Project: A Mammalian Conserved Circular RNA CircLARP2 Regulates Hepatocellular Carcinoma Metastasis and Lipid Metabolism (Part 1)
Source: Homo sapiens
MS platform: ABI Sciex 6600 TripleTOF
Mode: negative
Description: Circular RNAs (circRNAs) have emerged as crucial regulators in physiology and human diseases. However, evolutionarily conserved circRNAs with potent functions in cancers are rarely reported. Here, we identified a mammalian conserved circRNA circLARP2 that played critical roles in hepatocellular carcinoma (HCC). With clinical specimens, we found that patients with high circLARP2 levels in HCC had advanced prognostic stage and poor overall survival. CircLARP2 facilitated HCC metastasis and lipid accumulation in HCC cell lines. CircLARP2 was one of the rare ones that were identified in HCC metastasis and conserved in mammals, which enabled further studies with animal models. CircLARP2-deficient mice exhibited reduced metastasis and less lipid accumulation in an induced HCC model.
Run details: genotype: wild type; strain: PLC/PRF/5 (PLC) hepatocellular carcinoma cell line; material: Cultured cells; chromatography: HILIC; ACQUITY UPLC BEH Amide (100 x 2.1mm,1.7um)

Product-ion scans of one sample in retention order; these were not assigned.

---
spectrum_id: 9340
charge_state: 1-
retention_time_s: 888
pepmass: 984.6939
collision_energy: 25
mz: [112.985,134.872,334.317,467.150]
relInt: [100,2,2,2]

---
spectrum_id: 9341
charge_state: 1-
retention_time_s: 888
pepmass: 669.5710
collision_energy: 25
mz: [185.077,200.066]
relInt: [100,94]

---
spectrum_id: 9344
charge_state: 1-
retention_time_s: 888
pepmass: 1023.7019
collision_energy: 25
mz: [91.114,107.899,112.985,123.131,180.973,281.249,492.297,758.712,827.712,955.758]
relInt: [3,3,100,3,9,7,3,3,10,4]

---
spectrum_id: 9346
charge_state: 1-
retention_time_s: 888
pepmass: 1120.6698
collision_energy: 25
mz: [112.985,115.092,180.973,393.147,488.236,546.708]
relInt: [100,5,10,6,6,5]

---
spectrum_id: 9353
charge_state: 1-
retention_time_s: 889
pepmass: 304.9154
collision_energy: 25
mz: [146.961,174.956,301.947,304.916]
relInt: [15,100,2,3]

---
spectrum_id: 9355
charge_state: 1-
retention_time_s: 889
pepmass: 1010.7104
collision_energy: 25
mz: [112.985,113.296,348.822]
relInt: [100,5,5]

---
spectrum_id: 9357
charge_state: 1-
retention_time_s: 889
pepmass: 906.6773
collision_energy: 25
mz: [112.985,128.963,151.155,237.042,242.308,281.250,303.234,348.128,367.360,370.190,382.239,395.389,625.846,709.760,856.686]
relInt: [8,8,6,7,7,100,17,7,25,8,7,10,8,7,30]

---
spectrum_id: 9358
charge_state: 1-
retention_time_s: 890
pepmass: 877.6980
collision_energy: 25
mz: [78.958,168.043,301.899,668.283,827.703]
relInt: [8,21,12,8,100]

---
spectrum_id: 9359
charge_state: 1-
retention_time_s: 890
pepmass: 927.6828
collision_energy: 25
mz: [92.078,112.985,217.814,458.671,677.934,799.685]
relInt: [8,100,11,10,10,12]

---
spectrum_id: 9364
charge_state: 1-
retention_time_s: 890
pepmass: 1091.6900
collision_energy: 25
mz: [112.985,134.896,180.973,213.991,248.963,353.040]
relInt: [100,5,13,15,9,4]

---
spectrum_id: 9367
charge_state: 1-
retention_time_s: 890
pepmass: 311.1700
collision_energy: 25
mz: [146.961,174.956,242.944,267.030,311.169]
relInt: [9,100,4,1,18]

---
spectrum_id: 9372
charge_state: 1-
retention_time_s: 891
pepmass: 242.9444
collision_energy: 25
mz: [146.961,148.956,174.956]
relInt: [26,2,100]

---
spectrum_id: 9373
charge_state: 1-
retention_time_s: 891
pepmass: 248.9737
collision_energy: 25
mz: [112.985,180.911,180.973,248.974]
relInt: [100,4,2,68]

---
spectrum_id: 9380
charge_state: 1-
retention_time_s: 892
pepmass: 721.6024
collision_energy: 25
mz: [183.163,301.904,400.725,479.503]
relInt: [41,100,46,50]

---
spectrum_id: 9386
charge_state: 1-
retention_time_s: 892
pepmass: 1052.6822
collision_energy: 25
mz: [79.157,112.301,112.985,123.301,180.974,217.676,234.607,306.056]
relInt: [4,3,100,4,8,5,4,4]

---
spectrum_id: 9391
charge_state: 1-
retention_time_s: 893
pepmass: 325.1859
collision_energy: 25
mz: [104.953,115.906,144.904,146.961,174.956,189.008,214.893,325.185]
relInt: [5,2,3,8,4,29,5,100]

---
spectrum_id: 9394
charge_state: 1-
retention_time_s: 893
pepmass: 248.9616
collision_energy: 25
mz: [112.985,180.910,180.973]
relInt: [100,4,2]

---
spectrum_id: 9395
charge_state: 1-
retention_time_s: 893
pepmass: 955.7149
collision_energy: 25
mz: [78.958,96.086,112.985,351.392,827.706]
relInt: [1,1,100,2,10]

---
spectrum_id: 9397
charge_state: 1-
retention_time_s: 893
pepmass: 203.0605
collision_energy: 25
mz: [99.925,114.938,115.920,116.929,118.966,134.976,146.960,156.999,158.997,159.893,160.892,161.013,175.065,178.904,201.046,203.060]
relInt: [2,8,2,1,9,1,2,8,5,1,3,100,3,1,3,26]

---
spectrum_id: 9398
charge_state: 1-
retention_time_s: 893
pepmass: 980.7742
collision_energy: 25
mz: [102.020,112.985,163.879,253.219,255.235,279.233,281.250,283.265,300.881,419.268,722.719,980.776]
relInt: [3,8,5,28,11,12,100,28,4,6,4,45]

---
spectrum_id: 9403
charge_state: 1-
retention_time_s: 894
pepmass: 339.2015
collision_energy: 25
mz: [112.985,134.976,186.929,202.965,203.937,217.832,339.201]
relInt: [5,5,3,6,5,4,100]

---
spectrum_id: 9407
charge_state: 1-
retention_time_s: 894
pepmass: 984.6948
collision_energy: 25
mz: [78.958,102.956,112.985,124.029,140.096,168.043,253.217,255.234,281.249,419.262,609.181,623.484,668.525,669.536,670.543,789.219,924.765]
relInt: [4,5,100,3,3,8,8,11,5,6,4,4,8,6,6,4,28]

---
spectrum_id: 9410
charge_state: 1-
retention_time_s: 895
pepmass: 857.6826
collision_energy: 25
mz: [168.043,253.219,254.221,281.250,282.254,301.906,313.820,367.360,368.361,473.454,503.835,797.659,811.692,857.690]
relInt: [26,25,11,98,62,11,7,28,27,8,7,100,9,32]

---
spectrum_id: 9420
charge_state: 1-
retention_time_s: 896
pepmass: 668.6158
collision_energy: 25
mz: [85.203,85.694,89.189,110.313,173.824]
relInt: [100,95,100,94,89]

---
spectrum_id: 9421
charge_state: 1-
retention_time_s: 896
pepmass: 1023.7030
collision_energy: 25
mz: [77.931,112.985,180.973,301.945,364.257,379.462,779.010,827.706]
relInt: [4,100,11,9,5,5,5,7]

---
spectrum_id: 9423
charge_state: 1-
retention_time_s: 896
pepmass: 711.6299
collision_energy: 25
mz: [199.950,267.925,471.131,513.285]
relInt: [83,88,95,100]

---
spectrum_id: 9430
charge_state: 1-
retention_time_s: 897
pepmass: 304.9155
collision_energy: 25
mz: [146.961,174.956,248.926,276.920,304.915]
relInt: [15,100,1,1,3]

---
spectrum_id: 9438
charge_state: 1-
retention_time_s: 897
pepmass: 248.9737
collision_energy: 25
mz: [112.985,180.910,180.973,248.974]
relInt: [100,4,3,59]

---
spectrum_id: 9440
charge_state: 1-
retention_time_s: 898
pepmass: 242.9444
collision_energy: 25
mz: [146.961,148.956,174.956,189.008]
relInt: [26,1,100,1]

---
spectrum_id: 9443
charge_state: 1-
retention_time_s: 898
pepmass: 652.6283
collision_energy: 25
mz: [92.682,101.881,172.542,213.993,214.015]
relInt: [49,49,57,100,96]

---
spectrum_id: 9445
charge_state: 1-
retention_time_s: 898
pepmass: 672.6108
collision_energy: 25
mz: [112.985,134.006,253.218,512.415]
relInt: [100,46,53,49]

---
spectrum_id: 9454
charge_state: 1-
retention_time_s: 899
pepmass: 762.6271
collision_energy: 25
mz: [112.985,129.941,215.975,253.217,255.233,354.925,392.290,459.042,657.467,702.543]
relInt: [100,7,13,11,15,9,9,9,9,9]

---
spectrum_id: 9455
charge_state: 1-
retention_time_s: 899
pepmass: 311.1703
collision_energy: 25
mz: [146.961,148.957,174.956,223.040,242.944,267.030,311.169]
relInt: [8,1,100,1,3,1,18]

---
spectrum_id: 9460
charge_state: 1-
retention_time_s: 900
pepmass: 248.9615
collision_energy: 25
mz: [112.985,180.910,180.974]
relInt: [100,5,2]

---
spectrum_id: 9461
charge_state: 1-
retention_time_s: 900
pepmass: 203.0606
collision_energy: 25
mz: [114.938,115.920,116.927,116.939,118.965,146.960,156.999,158.997,160.893,161.013,175.065,180.920,189.008,201.045,203.061]
relInt: [9,2,2,1,9,1,7,4,4,100,2,1,1,3,26]

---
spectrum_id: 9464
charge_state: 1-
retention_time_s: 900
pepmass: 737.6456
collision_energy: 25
mz: [104.201,123.930,195.878]
relInt: [87,89,100]

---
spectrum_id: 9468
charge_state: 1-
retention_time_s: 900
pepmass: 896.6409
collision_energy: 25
mz: [140.012,237.980,275.833,281.250,367.360,564.404,713.728,828.653]
relInt: [3,2,2,100,29,3,3,32]

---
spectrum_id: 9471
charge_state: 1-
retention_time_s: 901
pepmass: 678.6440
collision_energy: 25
mz: [92.906,205.063,229.192,237.097,432.900,678.648]
relInt: [31,36,33,43,36,100]

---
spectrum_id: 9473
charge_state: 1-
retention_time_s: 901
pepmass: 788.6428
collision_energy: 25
mz: [78.958,99.886,112.985,152.995,154.186,255.234,276.335,281.248,283.266,384.333,419.264,633.707,701.518]
relInt: [5,5,100,14,5,11,6,25,20,6,15,6,8]

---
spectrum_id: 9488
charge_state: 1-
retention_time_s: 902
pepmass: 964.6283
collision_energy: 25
mz: [281.250,281.282,367.360,828.655,896.658]
relInt: [100,7,20,42,5]

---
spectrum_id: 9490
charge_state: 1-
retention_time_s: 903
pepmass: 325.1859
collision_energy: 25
mz: [92.900,104.953,146.960,156.097,174.955,189.008,325.185]
relInt: [2,5,4,2,3,27,100]

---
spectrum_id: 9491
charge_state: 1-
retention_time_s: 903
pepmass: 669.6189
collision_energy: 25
mz: [105.828,134.736,146.919,196.300,217.827,390.960]
relInt: [75,75,71,81,100,74]

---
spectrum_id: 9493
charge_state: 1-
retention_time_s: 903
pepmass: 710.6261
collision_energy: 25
mz: [153.950,215.987,301.128,664.635,691.273]
relInt: [74,100,65,71,65]

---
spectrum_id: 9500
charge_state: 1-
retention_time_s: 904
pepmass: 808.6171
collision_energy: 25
mz: [75.967,100.933,115.920,158.975]
relInt: [4,12,100,73]

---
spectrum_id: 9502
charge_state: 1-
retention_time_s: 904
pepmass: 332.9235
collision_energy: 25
mz: [112.985,156.097,174.956,180.973,189.786,196.887,265.148]
relInt: [100,4,4,5,4,4,21]

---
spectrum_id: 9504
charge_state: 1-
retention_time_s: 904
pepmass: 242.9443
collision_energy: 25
mz: [146.961,148.956,174.956,189.008]
relInt: [26,1,100,1]

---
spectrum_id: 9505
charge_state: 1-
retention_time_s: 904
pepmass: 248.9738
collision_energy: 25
mz: [112.985,180.910,180.973,248.974]
relInt: [100,3,2,89]

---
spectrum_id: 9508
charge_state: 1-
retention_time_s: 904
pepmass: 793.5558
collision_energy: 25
mz: [87.925,103.920,123.945,157.954,159.934,177.956,185.949,188.888,256.977,416.412,509.321,620.389,662.036,701.536,701.669,747.548,749.569,793.556]
relInt: [26,79,22,25,44,27,41,19,19,18,51,18,19,22,18,67,25,100]

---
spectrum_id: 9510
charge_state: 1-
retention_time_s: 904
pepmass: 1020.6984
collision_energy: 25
mz: [79.894,112.985,180.973,181.798,223.048,364.221,583.098,674.548,741.583]
relInt: [4,100,9,5,6,6,5,5,5]

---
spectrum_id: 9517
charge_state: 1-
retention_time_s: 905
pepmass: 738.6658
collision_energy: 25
mz: [89.024,176.230,199.765,375.690,419.824,459.746,621.739,692.595]
relInt: [100,2,1,2,2,2,2,2]

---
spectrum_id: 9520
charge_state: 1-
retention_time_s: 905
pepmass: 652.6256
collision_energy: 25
mz: [139.008,171.790,201.129,247.797,286.271,301.899,327.272,444.750]
relInt: [87,80,100,84,81,97,84,98]

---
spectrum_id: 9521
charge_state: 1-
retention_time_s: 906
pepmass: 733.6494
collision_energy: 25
mz: [82.953,84.008,280.058,378.301,450.729,480.545,648.630]
relInt: [30,100,12,14,14,16,25]

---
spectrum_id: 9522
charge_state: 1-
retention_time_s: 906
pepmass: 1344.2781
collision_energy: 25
mz: [144.135,219.130,392.391,648.634,1130.116]
relInt: [5,5,8,100,5]

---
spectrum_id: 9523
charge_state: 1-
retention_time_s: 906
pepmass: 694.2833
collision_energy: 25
mz: [196.947,202.917,237.223,263.240,295.818,299.835,301.952,313.875,349.350,366.378,367.360,392.391,408.386,457.512,600.616,616.607,618.623,648.633]
relInt: [1,1,6,9,2,2,2,1,5,6,5,21,4,2,3,4,4,100]

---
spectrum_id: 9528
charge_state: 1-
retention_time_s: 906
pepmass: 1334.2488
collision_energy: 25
mz: [90.950,112.125,118.860,178.914,301.952,912.325]
relInt: [41,42,38,48,100,51]

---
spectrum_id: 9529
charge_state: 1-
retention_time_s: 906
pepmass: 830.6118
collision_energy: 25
mz: [93.979,112.985,121.143,173.836,281.250,282.253,283.256,290.859,367.360,368.364,369.367,616.502,770.573]
relInt: [3,55,4,3,100,55,19,4,14,20,14,4,17]

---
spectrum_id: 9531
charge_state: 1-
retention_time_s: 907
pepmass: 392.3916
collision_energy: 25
mz: [92.845,101.202,109.503,124.355,126.417,167.328,191.664,392.391]
relInt: [2,2,2,2,2,2,2,100]

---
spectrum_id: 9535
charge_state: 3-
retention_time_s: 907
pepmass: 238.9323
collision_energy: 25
mz: [79.728,80.791,102.956,112.985,126.825,134.456,144.446,195.141,196.946,233.151,255.435,259.717,697.753]
relInt: [4,4,100,8,4,4,4,6,4,3,4,4,4]

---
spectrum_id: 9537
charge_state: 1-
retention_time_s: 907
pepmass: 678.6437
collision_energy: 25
mz: [208.805,280.945,328.131,457.384,488.326,514.540,632.637,632.761,678.647]
relInt: [16,15,17,16,17,16,21,23,100]

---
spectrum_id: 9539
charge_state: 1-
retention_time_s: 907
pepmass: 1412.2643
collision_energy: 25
mz: [86.236,96.330,112.985,113.651,134.870,146.693,301.949]
relInt: [14,12,100,13,13,12,24]

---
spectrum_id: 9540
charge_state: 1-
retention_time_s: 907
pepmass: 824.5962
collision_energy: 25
mz: [102.969,146.961,174.956,301.945,527.976,577.414]
relInt: [12,43,100,27,14,11]

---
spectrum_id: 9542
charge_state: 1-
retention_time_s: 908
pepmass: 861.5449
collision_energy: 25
mz: [99.977,238.180,499.652,681.699,793.556,801.684]
relInt: [27,30,29,30,65,100]

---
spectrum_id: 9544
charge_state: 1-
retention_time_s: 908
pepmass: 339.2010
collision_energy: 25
mz: [202.965,252.876,271.103,339.201]
relInt: [4,4,4,100]

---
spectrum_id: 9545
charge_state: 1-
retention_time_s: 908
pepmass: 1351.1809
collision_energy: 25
mz: [78.901,118.146,312.983,482.083,482.163,1351.191]
relInt: [9,11,12,11,11,100]

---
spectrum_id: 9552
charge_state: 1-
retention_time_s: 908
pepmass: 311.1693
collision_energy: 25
mz: [146.961,174.956,223.040,242.944,267.030,301.904,311.169]
relInt: [9,100,1,3,1,1,18]

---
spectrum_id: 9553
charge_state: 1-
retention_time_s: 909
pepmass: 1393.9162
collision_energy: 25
mz: [78.958,152.996,206.240,217.132,253.218,256.153,277.219,279.235,469.860,1204.167]
relInt: [43,63,25,30,100,27,31,50,31,29]

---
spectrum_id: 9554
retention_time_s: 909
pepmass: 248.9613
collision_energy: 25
mz: [112.985,180.913,180.973]
relInt: [100,2,2]

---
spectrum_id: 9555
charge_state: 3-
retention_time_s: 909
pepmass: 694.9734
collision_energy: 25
mz: [216.074,237.222,263.240,366.377,367.360,392.392,616.607,618.625,648.633,649.636]
relInt: [1,1,2,2,1,5,2,2,100,24]

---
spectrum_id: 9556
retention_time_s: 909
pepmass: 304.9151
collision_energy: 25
mz: [146.961,174.956,189.007,250.900,304.916]
relInt: [16,100,1,1,3]

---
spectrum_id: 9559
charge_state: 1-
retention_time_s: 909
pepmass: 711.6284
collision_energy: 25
mz: [105.247,146.676,309.726,683.705]
relInt: [69,77,100,91]

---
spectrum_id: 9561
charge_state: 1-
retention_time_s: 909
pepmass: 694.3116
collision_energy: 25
mz: [80.987,237.224,263.240,349.349,366.376,367.361,392.392,408.384,599.046,600.618,616.608,618.621,648.633]
relInt: [2,7,6,3,6,4,19,2,2,3,3,4,100]

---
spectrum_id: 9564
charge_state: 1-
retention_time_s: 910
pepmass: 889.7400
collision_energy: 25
mz: [168.043,215.111,423.354,829.720]
relInt: [18,15,10,100]

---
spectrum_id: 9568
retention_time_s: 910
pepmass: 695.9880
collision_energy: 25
mz: [98.912,157.859,237.223,238.226,263.241,264.242,316.243,367.375,368.366,392.393,393.395,409.391,619.632,649.637,650.639]
relInt: [2,2,5,3,4,5,3,5,3,8,19,3,5,100,15]

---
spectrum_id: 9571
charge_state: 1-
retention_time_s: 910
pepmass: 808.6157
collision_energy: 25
mz: [100.933,115.920,123.080,132.923,158.975,160.893,215.984,449.979,476.574,503.785,608.595,666.059]
relInt: [17,100,2,2,73,3,4,2,3,2,3,2]
